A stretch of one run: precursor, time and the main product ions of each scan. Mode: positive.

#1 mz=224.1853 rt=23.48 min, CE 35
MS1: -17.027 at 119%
165.0474	4
177.9582	5
182.9090	55
200.8366	4
206.0581	8
207.0137	100
208.0535	33

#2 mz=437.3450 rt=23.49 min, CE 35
148.9721	6
377.4411	5
391.2692	39
392.1176	100
396.3624	4
418.9060	12
421.2671	4
422.3495	4

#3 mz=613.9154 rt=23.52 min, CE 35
274.2838	28
282.1403	16
300.2258	25
359.1627	50
395.8347	9
484.2614	38
550.1942	58
567.9870	59
596.2122	100
597.0093	12
599.4070	31

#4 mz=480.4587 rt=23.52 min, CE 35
283.0843	52
322.9424	73
420.9959	42
436.3876	53
441.9318	61
461.5312	60
462.1491	100

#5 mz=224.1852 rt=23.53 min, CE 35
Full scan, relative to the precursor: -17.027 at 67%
164.9424	8
178.0146	6
182.9267	70
200.8201	5
207.1142	100
207.9946	35

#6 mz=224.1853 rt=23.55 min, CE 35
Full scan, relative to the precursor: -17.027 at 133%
177.9531	6
182.8631	57
200.9493	4
204.0460	5
205.9801	7
207.0517	100
208.0667	27
210.0472	4

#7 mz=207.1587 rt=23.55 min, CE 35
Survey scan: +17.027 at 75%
88.9704	18
132.9928	60
145.0539	28
151.0752	100
189.1486	11
191.0848	4

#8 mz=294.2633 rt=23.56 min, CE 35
249.0072	100
276.1683	6

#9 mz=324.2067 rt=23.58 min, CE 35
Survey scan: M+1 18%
212.0990	3
268.1779	100
279.0375	5

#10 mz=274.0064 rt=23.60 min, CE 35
95.0739	37
123.0392	20
140.9492	17
149.1617	37
172.1497	16
176.1784	45
191.0445	40
203.2598	67
204.1699	23
212.9119	15
217.1484	100
229.1712	30
256.1935	55
256.9759	22

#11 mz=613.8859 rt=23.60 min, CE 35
355.2325	43
358.8851	46
372.1288	88
407.2786	32
484.2014	85
495.8687	31
545.5367	31
554.6479	100

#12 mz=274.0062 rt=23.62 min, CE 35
133.0568	24
161.1122	100
171.1794	20
175.0413	24
176.1283	22
177.1030	50
203.1704	91
217.2331	29
218.0423	35
227.1035	20
232.8895	61
250.8954	32
258.1849	47
272.2997	32

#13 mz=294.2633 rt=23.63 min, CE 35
248.9997	100
252.9181	4

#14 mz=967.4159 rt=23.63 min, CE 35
930.8077	100

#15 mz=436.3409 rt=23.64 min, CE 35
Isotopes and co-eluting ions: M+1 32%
391.1255	18
392.0597	100
395.6859	16
402.8336	3
419.3568	6
420.1617	7

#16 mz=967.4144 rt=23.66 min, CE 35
623.6204	100

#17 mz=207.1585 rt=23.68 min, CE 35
89.0367	18
119.0412	3
133.0659	47
145.0565	34
151.0315	100
161.1118	3
189.1472	12
190.9262	3

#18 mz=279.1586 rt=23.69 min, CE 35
148.9384	30
204.8912	100
237.9975	6
261.0952	8

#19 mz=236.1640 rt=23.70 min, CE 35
151.0685	8
165.9931	100
221.0252	3

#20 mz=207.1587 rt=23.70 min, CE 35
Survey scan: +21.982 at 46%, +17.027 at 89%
88.9803	21
107.0285	3
133.0451	49
145.0319	31
151.0636	100
189.1247	12
190.9833	4

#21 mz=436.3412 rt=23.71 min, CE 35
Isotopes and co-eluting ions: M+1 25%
390.9901	20
391.9956	100
419.0299	3

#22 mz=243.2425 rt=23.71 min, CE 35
121.8960	5
135.0982	10
173.1380	6
182.9952	18
185.0688	5
198.0910	100
198.9353	7
200.1054	4
200.9888	24
202.0113	8
207.1010	11
215.1259	10
225.0482	82
225.9331	10

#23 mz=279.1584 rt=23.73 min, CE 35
148.9522	30
166.9612	4
204.2428	10
204.9154	100
233.0494	5
237.9871	16
243.2439	3
251.0492	3
261.0583	11

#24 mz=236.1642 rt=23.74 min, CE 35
150.9616	9
166.0265	100

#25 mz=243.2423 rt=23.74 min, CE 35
131.1063	4
134.9230	7
147.0186	4
151.1275	6
152.9961	7
159.1500	9
173.2058	12
182.9324	5
197.0896	4
198.1906	68
201.1065	24
201.9770	19
215.0096	7
225.1393	100

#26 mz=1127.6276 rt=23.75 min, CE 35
1093.7900	100

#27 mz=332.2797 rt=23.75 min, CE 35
133.0078	7
177.9295	7
197.0871	5
254.3118	11
273.1513	63
285.9608	6
287.1207	17
287.8188	12
290.9192	21
297.2462	7
309.2222	13
313.7693	100
314.9222	22
317.3497	9

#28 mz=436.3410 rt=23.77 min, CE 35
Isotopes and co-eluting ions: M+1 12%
148.8787	5
278.9093	3
390.4278	15
391.1241	100

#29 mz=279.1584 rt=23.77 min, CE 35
149.0383	26
166.9816	6
204.8122	100
236.7302	3
237.8832	10
261.2982	8

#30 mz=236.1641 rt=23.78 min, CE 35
150.9383	8
166.0152	100
221.1015	4

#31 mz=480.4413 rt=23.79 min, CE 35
268.0743	14
370.8017	23
413.0709	14
421.3576	16
434.4363	23
439.1042	100
461.9872	43
462.9126	40
465.0892	24

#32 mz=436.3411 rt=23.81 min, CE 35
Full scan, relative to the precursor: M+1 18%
149.0900	6
391.1881	100

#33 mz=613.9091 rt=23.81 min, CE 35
484.3262	39
556.1600	54
570.8696	52
586.9932	100
596.3597	54
597.1144	34

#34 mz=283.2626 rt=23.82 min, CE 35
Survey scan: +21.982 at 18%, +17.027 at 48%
94.9434	15
107.0048	6
109.0403	13
111.0669	6
120.9727	9
123.0794	7
135.0182	19
149.0477	19
163.0514	9
241.0878	7
241.9349	8
247.2242	42
265.1214	100
267.0496	10

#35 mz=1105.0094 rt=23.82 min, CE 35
1090.6299	100

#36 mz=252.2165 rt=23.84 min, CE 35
117.9656	3
150.9547	6
175.0153	4
196.1736	8
207.1103	100
211.0003	33
223.8942	6
228.8473	6
233.9618	40
235.0952	4

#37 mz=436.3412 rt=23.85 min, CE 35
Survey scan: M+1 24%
390.9953	100

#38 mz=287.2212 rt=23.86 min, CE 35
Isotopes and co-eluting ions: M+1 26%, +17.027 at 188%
135.0558	19
160.8583	16
162.9314	17
174.8765	57
199.0749	58
213.1409	17
217.2382	25
224.9916	69
229.0728	18
245.8521	36
269.1655	100
270.2978	35
271.1068	68
272.1004	25

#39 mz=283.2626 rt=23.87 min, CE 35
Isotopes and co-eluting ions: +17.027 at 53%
94.9871	14
108.9634	12
121.0789	5
123.1195	9
135.1281	22
137.0307	7
149.0879	15
151.1164	6
163.1255	8
191.1329	9
241.2848	9
247.2070	41
265.2020	100
267.0804	10

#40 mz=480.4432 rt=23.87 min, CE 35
268.2162	49
353.8833	31
373.1416	36
391.8008	30
406.4897	50
432.1863	26
433.9519	26
435.2988	89
437.9993	41
438.8181	47
444.0645	52
461.2921	67
462.9943	100
464.0265	19

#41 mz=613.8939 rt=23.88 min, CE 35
357.0596	15
557.6164	100
596.9671	14

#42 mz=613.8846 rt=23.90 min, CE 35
268.8091	67
357.2722	67
578.0368	83
593.0967	100

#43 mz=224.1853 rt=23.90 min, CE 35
177.9418	6
182.9796	57
200.8281	4
205.9139	5
207.0529	100
208.0311	28

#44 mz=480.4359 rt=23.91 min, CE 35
434.0971	100
443.6731	30
453.6595	15
461.7647	14
462.9207	23
470.6983	60

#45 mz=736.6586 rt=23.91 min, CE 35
640.2169	20
644.8918	100
678.2410	41
718.1667	24

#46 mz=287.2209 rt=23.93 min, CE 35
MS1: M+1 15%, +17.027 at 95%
111.0346	32
125.0359	34
160.8890	31
162.9211	26
174.9937	63
199.1023	47
200.8649	36
225.1131	100
259.1657	32
269.0814	75
270.0240	46
270.9692	75
271.9221	32
273.1102	29

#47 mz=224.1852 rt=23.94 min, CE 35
164.9237	3
177.9577	9
182.8617	51
206.9740	100
207.9745	21

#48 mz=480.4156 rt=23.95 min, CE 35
268.9645	16
335.1077	16
381.8828	32
400.1028	16
406.8970	23
439.7730	47
445.0942	15
462.0029	100
463.2243	38
463.8261	42
466.0250	25

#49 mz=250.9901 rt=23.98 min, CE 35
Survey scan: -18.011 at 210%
210.0718	4
232.9556	100
235.9994	5

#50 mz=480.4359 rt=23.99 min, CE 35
393.9987	30
401.8286	27
412.9478	27
421.1533	64
433.9407	50
438.9133	27
461.9798	100
463.1881	100

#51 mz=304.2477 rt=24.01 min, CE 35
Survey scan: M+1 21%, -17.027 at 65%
199.0512	9
259.1445	4
262.8879	34
280.7264	6
286.7513	100
288.0038	3

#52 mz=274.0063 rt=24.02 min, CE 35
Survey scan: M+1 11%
149.0539	20
163.1315	43
189.2226	8
191.0944	9
203.0226	40
215.8493	10
217.2505	23
218.0909	23
232.1737	13
232.9020	21
255.2230	100
256.1432	68
257.0394	14
272.1772	9

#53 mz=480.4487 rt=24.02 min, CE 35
294.3123	42
367.9016	36
382.4145	36
389.7800	44
420.8797	29
433.8629	57
439.0298	100
439.7445	39
442.1045	61
458.3265	26
464.4492	59

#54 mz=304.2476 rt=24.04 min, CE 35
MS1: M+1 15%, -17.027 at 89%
183.1634	3
199.1242	8
259.2358	6
262.8862	23
263.7867	3
286.0717	29
286.8712	100
287.8932	4

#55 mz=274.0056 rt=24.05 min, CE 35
107.1359	26
121.0261	22
134.9641	18
138.9735	24
150.1531	35
163.1618	71
192.1619	25
195.9677	29
203.1565	100
214.9470	17
216.0739	23
217.2068	51
218.1147	38
231.1505	33

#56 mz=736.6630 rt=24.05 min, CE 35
655.2244	51
673.2092	100
699.7361	68
717.6472	62
718.6511	51

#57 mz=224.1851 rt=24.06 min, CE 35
165.1122	4
177.9951	5
182.8793	60
200.9406	3
203.9908	4
206.9945	100
208.0131	33

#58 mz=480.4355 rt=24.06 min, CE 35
368.0516	15
421.3799	24
432.7944	6
435.0556	16
462.1420	100
463.2686	31
465.2140	4

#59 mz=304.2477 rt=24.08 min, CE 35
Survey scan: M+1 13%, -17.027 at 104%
199.1893	7
262.8955	9
280.8500	4
286.2185	16
286.8406	100

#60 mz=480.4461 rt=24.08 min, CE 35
282.2014	16
392.1575	15
412.9019	16
416.7131	20
433.7803	50
436.9711	31
438.2075	13
439.2692	29
443.9715	29
451.8202	47
458.0620	41
461.8794	100
463.1913	63

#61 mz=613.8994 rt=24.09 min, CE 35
418.0193	49
533.9525	39
567.8447	30
576.0432	47
595.8163	100
597.2249	66
598.3201	82

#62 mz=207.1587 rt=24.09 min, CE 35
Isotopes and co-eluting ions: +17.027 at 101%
88.9373	28
106.9880	3
118.9255	3
132.9797	53
145.0271	32
151.0105	100
189.1611	13
190.9109	5

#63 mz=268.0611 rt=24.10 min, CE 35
97.0655	11
123.1035	10
165.0735	10
169.1606	9
185.2223	10
195.8881	11
223.1508	22
226.9298	62
235.9089	10
244.8249	14
249.1556	36
249.9949	100
251.0222	34
252.1716	12

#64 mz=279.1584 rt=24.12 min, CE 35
149.0068	25
167.0037	4
204.7679	100
232.9379	3
237.7900	13
243.2360	4
260.9996	8

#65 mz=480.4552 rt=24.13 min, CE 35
399.6959	46
401.0154	22
406.7937	26
424.2601	100
440.3146	64
445.0430	41
463.4091	59

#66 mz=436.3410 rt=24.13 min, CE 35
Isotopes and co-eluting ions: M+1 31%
148.9151	5
391.1768	32
392.1093	100
392.8332	4
419.4108	6
421.1142	3

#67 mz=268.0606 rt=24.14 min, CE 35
96.9711	11
108.8948	18
123.1514	8
211.2353	19
223.0139	31
224.2547	12
226.8824	100
231.2839	20
235.9916	10
249.1201	81
250.0350	96
251.1182	30
252.1608	22
253.1022	16

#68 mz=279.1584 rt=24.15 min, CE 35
149.0168	31
167.0319	6
204.8282	100
260.9573	9

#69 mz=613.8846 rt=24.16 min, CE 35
191.2388	25
224.1734	20
484.5473	15
521.4504	35
564.5660	17
567.9890	61
590.2896	27
595.9612	100
597.4275	56
598.3554	54

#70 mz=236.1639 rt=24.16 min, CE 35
151.0689	10
165.9755	100
220.9401	4

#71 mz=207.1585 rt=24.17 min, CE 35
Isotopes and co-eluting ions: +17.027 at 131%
88.9490	26
133.1135	64
144.9811	38
149.0051	3
151.0978	100
166.0024	5
189.1946	16
191.0887	4

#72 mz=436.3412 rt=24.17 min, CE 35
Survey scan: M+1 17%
308.9410	3
390.9264	8
392.0648	100
396.2238	3
418.9522	8

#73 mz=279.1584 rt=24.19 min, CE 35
148.9734	33
167.0084	3
204.7919	100
237.9145	8
261.1157	6

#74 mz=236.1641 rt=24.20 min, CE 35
150.9603	9
165.9996	100
221.1913	4

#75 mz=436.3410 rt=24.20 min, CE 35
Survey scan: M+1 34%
381.4221	5
391.2184	24
392.0258	100
396.0638	4

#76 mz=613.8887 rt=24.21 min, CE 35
269.0330	43
298.7354	20
357.1682	100
540.1095	26
589.2783	37
593.9597	42
595.5504	16

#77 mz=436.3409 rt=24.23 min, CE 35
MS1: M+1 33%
390.9601	100

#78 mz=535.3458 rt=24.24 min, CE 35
266.9467	12
281.1100	53
488.9460	6
516.5798	6
519.2303	100

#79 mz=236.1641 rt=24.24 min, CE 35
151.0355	8
165.9729	100

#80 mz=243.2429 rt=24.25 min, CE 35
84.9274	4
96.9301	4
135.0349	4
171.0563	4
181.0944	4
181.8972	4
196.9805	6
198.2433	100
200.8985	18
201.8876	18
207.2040	10
215.1884	9
225.0886	88

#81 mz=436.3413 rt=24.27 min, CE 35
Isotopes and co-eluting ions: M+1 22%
148.9971	3
279.0312	4
390.9726	100

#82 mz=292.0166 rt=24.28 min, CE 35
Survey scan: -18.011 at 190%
148.9395	9
150.9127	12
173.1074	9
179.0773	8
192.0898	13
195.2481	11
217.0700	10
222.2837	10
246.1118	11
250.8599	61
273.1833	38
273.9109	100
275.0012	14
278.1695	13

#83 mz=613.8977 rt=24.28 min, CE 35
282.2175	10
357.9661	12
567.6230	19
577.7901	15
596.0220	100

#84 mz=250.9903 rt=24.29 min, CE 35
116.8598	4
174.9935	3
209.9881	7
232.9089	100
234.9425	5
235.9860	4

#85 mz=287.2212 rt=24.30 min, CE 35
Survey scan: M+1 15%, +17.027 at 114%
111.0235	15
125.0590	20
160.7988	16
174.9478	61
187.0104	29
197.0879	15
223.0172	20
224.9807	25
241.0240	15
245.1138	23
245.9185	36
269.1169	100
270.9490	50
272.1242	22

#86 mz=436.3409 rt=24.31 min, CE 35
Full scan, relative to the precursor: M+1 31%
149.0169	4
390.9761	100

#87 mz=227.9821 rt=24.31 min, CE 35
109.0459	4
120.8871	3
186.8169	100
191.2413	4
209.1413	8
210.0382	12

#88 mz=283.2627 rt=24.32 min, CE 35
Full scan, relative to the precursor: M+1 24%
80.9525	6
94.9188	21
108.9689	15
123.0495	12
135.1497	19
149.0721	22
165.1522	7
177.0852	13
199.1935	6
241.1321	15
247.1997	51
265.1542	100
267.0233	9
268.0077	9

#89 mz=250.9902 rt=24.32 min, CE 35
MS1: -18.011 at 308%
117.0110	6
135.9428	3
175.0218	5
205.0839	3
209.9638	8
232.9523	100
234.7974	6
236.0821	3

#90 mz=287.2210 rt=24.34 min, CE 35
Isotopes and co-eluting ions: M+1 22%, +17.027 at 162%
111.0496	29
151.1701	7
174.9393	46
186.9854	20
195.7907	8
198.9671	30
225.0033	74
229.2875	19
244.9465	14
245.9453	11
269.1642	100
270.2122	32
270.9476	68
272.0409	10

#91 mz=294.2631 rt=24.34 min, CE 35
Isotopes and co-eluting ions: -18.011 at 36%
249.0295	100
276.0480	6

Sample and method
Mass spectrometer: LTQ-FT (Thermo Fisher Scientific)
This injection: blank injection
Data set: LC-MS analysis of parsley
Repository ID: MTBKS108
